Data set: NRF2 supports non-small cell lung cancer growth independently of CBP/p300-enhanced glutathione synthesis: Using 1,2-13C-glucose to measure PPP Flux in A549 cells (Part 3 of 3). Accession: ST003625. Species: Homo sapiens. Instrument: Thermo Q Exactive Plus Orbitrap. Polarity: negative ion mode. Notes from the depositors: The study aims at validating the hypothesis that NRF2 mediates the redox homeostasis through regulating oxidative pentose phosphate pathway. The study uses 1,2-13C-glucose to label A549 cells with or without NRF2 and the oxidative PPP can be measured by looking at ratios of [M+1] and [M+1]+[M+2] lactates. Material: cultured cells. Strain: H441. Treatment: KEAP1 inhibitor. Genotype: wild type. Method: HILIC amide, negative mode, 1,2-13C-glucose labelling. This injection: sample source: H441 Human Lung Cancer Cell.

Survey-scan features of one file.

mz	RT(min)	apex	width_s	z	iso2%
138.859	2.19	4.9e5	36	-	-
61.987	2.20	1.4e6	5	-	-
108.901	2.21	6.0e5	22	-	-
164.983	2.21	4.6e5	16	-	-
96.921	2.22	1.4e6	4	-	-
155.001	2.22	5.2e5	24	-	-
65.013	2.23	1.6e6	7	-	-
134.046	2.25	1.3e6	3	-	-
114.935	2.25	8.4e5	5	-	-
188.092	2.25	3.0e5	13	-	-
286.968	2.25	3.0e5	10	-	-
90.018	2.27	2.5e6	1	-	-
248.986	2.27	4.9e5	95	-	-
61.987	2.27	1.4e6	2	-	-
245.034	2.27	7.6e5	10	-	-
90.018	2.28	2.6e6	6	-	-
123.901	2.28	4.4e6	1	-	-
250.072	2.28	8.4e5	9	-	-
112.050	2.28	8.0e5	1	-	-
243.062	2.28	6.7e5	6	-	-
279.039	2.30	4.4e6	7	1	35
96.921	2.30	1.4e6	2	-	-
61.987	2.30	1.4e6	1	-	-
242.961	2.30	8.0e5	24	-	-
249.970	2.30	5.8e5	170	-	-
277.942	2.30	4.4e5	19	-	-
148.027	2.31	6.1e5	6	-	-
252.069	2.31	3.1e5	7	-	-
96.921	2.32	1.5e6	2	-	-
112.050	2.32	1.4e6	2	1	-
278.938	2.33	8.8e5	21	1	41
355.838	2.34	7.8e5	33	-	-
357.835	2.34	7.7e5	39	-	-
241.965	2.34	4.5e5	21	-	-
150.024	2.34	3.1e5	6	-	-
359.833	2.34	3.0e5	35	-	-
266.998	2.34	4.7e5	19	-	-
96.921	2.35	1.5e6	2	-	-
302.066	2.35	6.2e5	7	-	-
112.050	2.36	1.5e6	3	-	-
